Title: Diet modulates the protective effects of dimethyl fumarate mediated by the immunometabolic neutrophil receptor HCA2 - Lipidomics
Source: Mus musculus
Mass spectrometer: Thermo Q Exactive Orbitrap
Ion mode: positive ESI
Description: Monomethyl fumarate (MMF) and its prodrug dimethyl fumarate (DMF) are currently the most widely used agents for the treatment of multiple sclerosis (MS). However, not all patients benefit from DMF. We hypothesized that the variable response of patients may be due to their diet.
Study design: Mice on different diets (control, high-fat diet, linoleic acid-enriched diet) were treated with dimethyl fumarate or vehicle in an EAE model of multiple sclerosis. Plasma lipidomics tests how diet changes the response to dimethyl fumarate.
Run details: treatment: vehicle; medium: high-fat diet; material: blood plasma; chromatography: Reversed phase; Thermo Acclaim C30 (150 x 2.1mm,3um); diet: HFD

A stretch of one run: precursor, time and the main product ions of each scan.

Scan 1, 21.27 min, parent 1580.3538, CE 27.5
137.1349 126
152.1992 128
195.7927 115
205.5961 140
694.7127 189
727.9120 163
907.7751 999
1159.4615 205

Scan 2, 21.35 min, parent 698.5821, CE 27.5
91.9527 291
181.7979 52
211.1375 65
218.9303 66
327.2298 327
328.2337 762
329.2367 668
330.2407 230
387.7397 63
390.9774 66
406.1268 69
473.4906 70
665.2162 64
698.5848 999

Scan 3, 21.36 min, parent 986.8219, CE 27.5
91.9490 330
91.9551 203
95.0854 130
102.0578 83
163.9315 91
914.7688 118
986.8264 999

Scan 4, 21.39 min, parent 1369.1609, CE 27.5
95.0859 29
135.1174 27
145.1017 12
147.1171 27
149.1331 22
150.1366 12
161.1331 35
163.1493 11
175.1490 17
203.1808 11
230.2007 10
327.2301 927
328.2337 286
336.6915 10
369.3530 59
370.3547 68
371.3580 14
397.2690 11
556.4496 11
629.0033 12
695.5757 974
696.4550 23
696.5790 999
696.6875 16
792.0085 12
1147.7216 15
1154.7913 12
1339.0098 12

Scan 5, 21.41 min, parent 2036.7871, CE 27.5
139.9931 17
147.1169 113
149.1324 55
150.7653 21
161.1332 146
175.1482 58
203.1796 45
206.5548 29
215.1795 51
215.7281 24
232.9179 27
233.2276 45
243.2120 67
259.2420 55
267.5633 27
287.2738 60
369.3524 999
369.3978 41
369.4248 35
370.0284 30
370.3550 141
510.0380 36
768.3667 39
836.1776 40
868.8889 34
1000.3443 42

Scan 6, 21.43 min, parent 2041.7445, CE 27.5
151.7131 358
290.8944 479
302.2232 488
327.2309 529
356.9549 417
370.3589 503
385.0744 432
430.3605 517
629.1376 511
637.0204 579
695.5802 999
721.5944 988
926.6940 614
928.7542 578

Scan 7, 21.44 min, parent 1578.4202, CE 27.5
116.4249 223
189.2982 268
191.9946 261
226.5509 326
471.8291 412
521.7910 419
560.3983 499
603.5387 999
605.5530 902
606.5552 631
680.3621 418

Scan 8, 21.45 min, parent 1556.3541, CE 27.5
113.3725 225
114.7287 245
116.4222 239
191.6480 370
255.0652 383
288.9870 423
321.6024 474
384.2241 374
605.5558 914
606.5576 999
883.7772 995

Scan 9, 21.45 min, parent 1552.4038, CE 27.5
121.9191 372
142.7513 326
143.4578 292
305.5972 548
382.3079 523
410.8985 560
577.5212 999
579.5360 645
605.5538 672
673.8902 593
775.6312 598

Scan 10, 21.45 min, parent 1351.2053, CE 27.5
95.0551 671
224.2361 773
251.8542 838
347.0750 867
369.3549 999
1202.1864 999

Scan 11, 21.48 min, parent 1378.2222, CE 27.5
103.8704 723
120.9214 793
180.9406 780
190.1047 821
194.9241 681
279.9187 828
334.0067 793
379.6782 854
570.7924 897
648.1879 999
886.2458 860

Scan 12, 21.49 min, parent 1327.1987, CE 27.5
91.9485 898
91.9545 689
147.1183 477
184.7853 362
240.2870 387
369.3522 999
381.3500 499
383.3684 423
433.3471 424

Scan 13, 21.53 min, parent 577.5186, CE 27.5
55.0547 180
57.0704 769
67.0546 320
69.0703 424
71.0857 709
81.0702 630
83.0859 536
85.1015 516
91.9487 206
91.9549 161
93.0371 131
95.0858 999
97.1015 481
107.0861 83
109.1017 573
111.1171 267
121.1015 256
123.1173 221
135.1171 218
137.1326 110
149.1330 151
239.2376 140
265.2543 125
334.3593 89
472.1662 86
577.5105 564

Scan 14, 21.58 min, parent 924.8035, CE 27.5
67.0547 215
69.0702 383
71.0857 287
81.0702 316
83.0857 292
85.1015 232
91.9516 377
95.0858 314
97.1016 383
109.1015 212
111.1172 181
332.6786 129
340.7072 120
360.3481 122
421.2572 111
476.2632 139
513.8831 145
728.2320 125
924.8121 999

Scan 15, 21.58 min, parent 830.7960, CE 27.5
69.0702 999
83.0862 874
91.9491 800
95.0859 954
97.1015 682
111.1171 658
303.0939 459
415.7201 419
444.8319 438
533.5323 584

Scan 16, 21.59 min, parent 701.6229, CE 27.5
57.0702 312
67.0545 253
79.9029 284
81.0701 999
83.0855 282
91.9527 504
95.0859 615
99.0117 264
109.1016 386
121.1013 294
123.1181 349
130.0381 300
135.1171 387
147.1173 320
149.1329 494
163.1495 398
175.1478 347
189.1651 392
201.9518 304
235.2477 309
302.6900 296
478.9317 328
567.5947 338
701.6232 456

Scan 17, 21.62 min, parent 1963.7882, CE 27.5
135.1172 61
147.1172 94
149.1329 38
151.1483 11
161.1329 100
163.1484 16
165.1643 16
175.1486 55
179.1798 19
189.1643 33
193.1954 13
201.1642 18
203.1799 35
205.1956 13
215.1798 37
217.1957 18
219.2114 20
229.1955 25
233.2268 36
243.2113 55
245.2257 10
247.2424 24
257.2270 31
259.2426 40
273.2580 25
287.2739 38
369.3526 999
370.3556 139

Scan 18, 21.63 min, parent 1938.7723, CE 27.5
133.1013 20
135.1170 62
137.1327 12
147.1170 89
149.1325 43
151.1485 13
161.1329 108
163.1486 17
165.1636 18
175.1485 51
179.1798 10
187.1476 11
189.1642 39
203.1800 36
205.1949 16
215.1797 24
217.1954 22
219.2114 28
229.1952 32
233.2274 34
239.1695 11
243.2105 50
247.2427 20
257.2274 32
259.2434 30
273.2584 25
287.2738 38
369.3526 999
370.3557 120
457.7845 13
488.5493 13
664.7010 15
676.0302 15
959.9179 13
1413.8770 15
1486.2694 14

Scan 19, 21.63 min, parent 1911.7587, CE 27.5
133.1006 18
135.1167 78
137.1323 14
147.1172 85
149.1324 34
161.1331 105
163.1484 14
175.1482 44
189.1639 37
203.1794 33
215.1802 50
217.1949 20
219.2108 27
229.1962 26
233.2267 38
233.6658 15
243.2110 49
245.2268 18
247.2407 18
257.2264 28
259.2421 47
261.2551 14
287.2740 24
369.3527 999
370.3564 149
447.9503 17
1341.8488 26

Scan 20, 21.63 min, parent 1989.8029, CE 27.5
137.1327 15
147.1174 109
148.9485 14
149.1330 40
151.1481 22
161.1326 99
162.1358 12
168.5463 11
175.1482 62
179.1798 16
189.1636 33
203.1797 45
205.1955 18
215.1803 28
217.1956 18
233.2283 32
243.2111 50
247.2444 17
257.2268 40
259.2438 33
259.5356 16
273.2578 21
369.3525 999
370.3565 189
429.5980 16
501.1669 19
895.0878 23

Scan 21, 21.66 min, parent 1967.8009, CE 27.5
135.1172 117
147.1172 137
148.1200 18
149.1332 50
151.1479 23
161.1331 130
162.1360 20
163.1479 33
165.1635 31
175.1487 71
179.1790 26
189.1647 38
201.1633 22
203.1798 45
205.1954 18
215.1802 45
217.1945 22
219.2109 32
229.1951 30
233.2266 35
243.2116 65
244.2144 22
245.2257 24
247.2421 32
257.2268 33
259.2429 51
261.2581 19
273.2580 25
287.2737 34
288.2784 22
369.3526 999
370.3558 482
371.3609 113
372.3671 28
383.3683 49
671.5728 39

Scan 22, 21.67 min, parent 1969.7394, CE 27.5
135.1162 22
147.1172 29
149.1322 16
161.1322 23
175.1479 19
203.1800 13
215.1802 11
243.2106 14
257.2273 11
303.2301 354
304.2336 27
369.3526 146
370.3560 101
371.3613 45
383.3689 14
671.5758 999
672.5789 249
672.6939 11

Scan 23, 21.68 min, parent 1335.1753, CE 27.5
147.1171 64
161.1321 60
194.9534 38
303.2300 999
304.2328 210
369.3519 100
370.3547 58
383.3687 53
384.3708 51
671.5766 777
672.5797 746
685.5909 665
686.5958 648
698.5898 62
1246.3553 51

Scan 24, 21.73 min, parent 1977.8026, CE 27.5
147.1168 126
154.4081 115
161.1322 121
303.2303 162
314.1585 180
369.3524 999
383.3703 308
395.1901 164
622.8094 184
672.5892 210
673.5922 332
674.5940 498
687.0547 203
1069.5613 239

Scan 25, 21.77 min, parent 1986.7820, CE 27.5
136.4477 78
147.1174 129
161.1328 160
281.4217 92
303.2308 631
369.3531 652
370.3574 264
455.2241 120
511.5395 125
671.5774 999
672.5806 285
673.5883 294
680.6369 316
685.5894 165
699.6103 433
1250.6833 157

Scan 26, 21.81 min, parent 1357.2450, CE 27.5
303.2303 448
339.3669 230
673.8737 218
680.6284 282
699.6075 999
1098.8319 255

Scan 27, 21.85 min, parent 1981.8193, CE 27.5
136.1209 34
147.1173 168
148.1203 54
149.1331 65
161.1331 163
162.1362 57
175.1486 89
176.1520 38
179.1794 26
189.1645 56
190.1670 27
201.1633 25
203.1801 50
204.1830 26
215.1797 57
216.1829 27
229.1958 39
233.2269 48
243.2109 73
244.2145 53
247.2421 30
257.2264 43
258.2301 28
259.2436 49
260.2454 29
273.2577 31
287.2748 43
288.2784 41
305.2459 123
312.2899 64
369.3526 981
370.3560 999
371.3593 361
372.3627 58
673.5914 424
680.6356 187

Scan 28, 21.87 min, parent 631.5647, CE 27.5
55.0547 352
57.0704 488
67.0547 391
69.0703 486
81.0702 463
83.0858 625
90.0966 278
91.9520 999
95.0860 797
97.1019 359
107.0861 339
121.1022 323
194.9378 345
237.0104 332
268.9931 314
419.3231 358
531.7881 340
631.5645 900

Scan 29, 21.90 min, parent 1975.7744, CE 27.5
147.1173 89
148.1199 12
149.1323 27
159.1165 11
161.1332 88
162.1360 13
163.1485 11
175.1489 43
189.1637 22
193.1950 11
201.1637 19
203.1795 29
215.1794 22
217.1948 17
219.2114 14
229.1946 11
233.2266 22
243.2116 44
247.2414 17
257.2266 19
259.2419 27
260.2462 12
287.2733 25
288.2766 12
305.2459 415
306.2499 42
369.3525 580
370.3554 249
371.3592 88
372.3632 20
673.5914 999
674.5953 249

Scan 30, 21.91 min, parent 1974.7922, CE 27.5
136.1205 38
147.1172 166
148.1205 51
149.1332 72
150.1362 24
161.1329 164
162.1369 53
163.1489 22
165.1640 31
175.1488 82
176.1519 32
179.1797 27
187.1491 23
189.1648 48
193.1958 23
203.1805 46
215.1802 57
216.1845 32
229.1976 29
233.2271 54
234.2308 30
243.2118 76
244.2156 53
247.2431 24
257.2278 43
259.2424 52
260.2464 45
274.2637 21
287.2760 48
288.2783 29
305.2460 260
369.3525 999
370.3557 880
371.3592 366
372.3635 69
673.5914 799

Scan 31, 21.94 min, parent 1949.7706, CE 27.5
135.1173 29
147.1173 39
149.1320 17
161.1329 44
162.1358 13
175.1481 19
189.1636 15
203.1796 16
215.1791 16
217.1959 10
229.1952 10
233.2267 13
243.2122 23
257.2268 11
259.2423 16
279.2298 17
287.2740 12
305.2459 370
305.2825 10
306.2491 28
369.3526 293
370.3557 133
371.3593 60
372.3624 15
647.5753 39
673.5916 999
674.5953 253

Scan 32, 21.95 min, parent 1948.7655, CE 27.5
135.1172 108
136.1202 41
147.1173 160
148.1208 62
149.1335 59
161.1331 160
162.1361 63
175.1488 78
176.1520 27
189.1644 58
201.1642 26
203.1798 49
205.1956 25
215.1802 55
216.1835 34
217.1947 22
229.1956 39
233.2278 57
234.2304 28
243.2120 73
244.2149 48
247.2429 35
257.2272 41
259.2437 52
260.2459 30
273.2588 22
287.2744 36
305.2459 344
369.3527 982
370.3560 919
371.3596 356
372.3636 45
647.5726 44
671.5773 37
673.5917 999
674.5991 22

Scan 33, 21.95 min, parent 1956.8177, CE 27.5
135.1167 44
143.8316 16
147.1168 74
149.1327 30
161.0961 18
161.1326 88
175.1484 27
189.1650 28
193.6673 18
201.1649 22
202.3557 17
205.1952 24
215.1802 34
216.1840 22
247.2431 22
252.5866 21
257.2268 29
259.2421 45
305.2456 354
306.2502 32
312.2893 340
313.2939 36
366.4208 22
369.3525 451
370.3555 257
371.3603 86
383.3720 27
647.5807 54
673.5916 958
674.5956 269
680.6356 999
681.6419 271
685.0124 26
1359.9891 34
1478.4009 37

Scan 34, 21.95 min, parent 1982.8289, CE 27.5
147.1169 70
161.1333 40
169.9984 18
189.1642 22
243.2110 37
264.3152 24
273.2599 25
305.2461 382
306.2478 41
312.2897 165
318.6631 23
369.3531 356
370.3563 148
371.3596 106
383.3659 31
554.6548 28
673.5915 999
674.5937 271
679.6341 32
680.6354 497
681.6349 138
862.0916 34

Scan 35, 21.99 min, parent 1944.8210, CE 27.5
135.1172 65
137.1330 11
147.1172 105
149.1329 42
151.1487 12
161.1330 101
163.1484 15
165.1642 16
175.1486 56
179.1801 19
189.1643 39
193.1955 11
201.1644 17
203.1801 37
205.1954 16
215.1801 37
217.1956 21
219.2112 22
229.1955 27
233.2269 42
243.2115 62
247.2426 26
257.2269 35
259.2430 39
273.2584 26
287.2739 35
369.3527 999
370.3557 140

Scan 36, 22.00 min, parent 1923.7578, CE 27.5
135.1166 27
147.1174 42
149.1322 19
161.1328 34
162.1361 14
175.1478 20
189.1640 14
203.1801 11
215.1801 12
233.2262 10
243.2106 19
244.2138 10
257.2262 14
259.2425 16
273.2588 11
279.2302 124
305.2459 339
306.2494 37
369.3529 196
370.3561 112
371.3596 51
372.3650 12
647.5762 238
648.5795 59
671.5812 12
673.5917 999
674.5950 240
688.5999 22
689.6023 12
1525.3594 10

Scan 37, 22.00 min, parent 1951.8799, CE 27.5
135.1172 72
147.1173 111
149.1332 41
151.1479 12
161.1331 119
163.1479 16
165.1636 19
175.1486 56
179.1791 16
189.1648 36
193.1953 14
201.1637 17
203.1804 32
205.1945 13
215.1798 44
217.1956 20
219.2108 18
229.1949 18
233.2272 32
243.2110 57
247.2421 23
257.2273 41
259.2427 46
273.2586 31
287.2744 43
305.2459 143
306.2494 50
313.2897 12
369.3526 999
370.3561 165
648.5782 17
673.5915 298
674.4779 12
674.5950 278
675.6006 138
676.6044 20

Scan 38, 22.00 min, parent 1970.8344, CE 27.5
137.1325 11
147.1172 101
149.1330 42
161.1329 116
163.1483 15
165.1642 11
175.1488 50
179.1793 23
189.1643 33
193.1954 16
201.1633 16
203.1802 38
215.1805 41
217.1950 23
219.2103 20
229.1948 27
233.2266 39
243.2108 49
247.2420 25
257.2264 36
259.2434 45
273.2576 24
287.2740 39
369.3525 999
370.3562 127
680.6409 23
687.6071 10

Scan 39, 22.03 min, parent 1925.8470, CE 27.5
133.1015 20
135.1170 80
147.1174 120
148.1199 20
149.1324 51
161.1331 130
175.1484 62
179.1797 26
189.1640 39
203.1795 31
215.1799 53
217.1967 25
219.2113 25
229.1960 19
233.2268 35
243.2105 70
247.2426 23
257.2271 38
259.2428 47
273.2580 34
279.2302 152
280.2334 32
287.2741 46
305.2458 262
305.2786 23
306.2495 123
369.3524 999
370.3562 190
647.5754 140
648.5786 113
649.5874 39
673.5920 400
674.5953 488
675.6025 454
676.6088 78
943.6694 19

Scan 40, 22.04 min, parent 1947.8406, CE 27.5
135.1174 110
137.1327 26
147.1174 137
149.1330 96
151.1483 27
161.1332 152
162.1362 28
163.1483 41
165.1637 36
175.1487 86
189.1648 63
193.1957 27
203.1797 52
205.1955 30
215.1796 48
217.1957 40
219.2111 42
229.1957 38
233.2266 48
243.2116 90
244.2149 27
245.2274 27
247.2436 35
257.2278 45
259.2426 48
273.2582 32
287.2740 52
288.2772 28
303.2307 27
369.3528 999
370.3560 477
371.3637 172
372.3692 30
383.3685 58
397.3859 49
671.5807 67
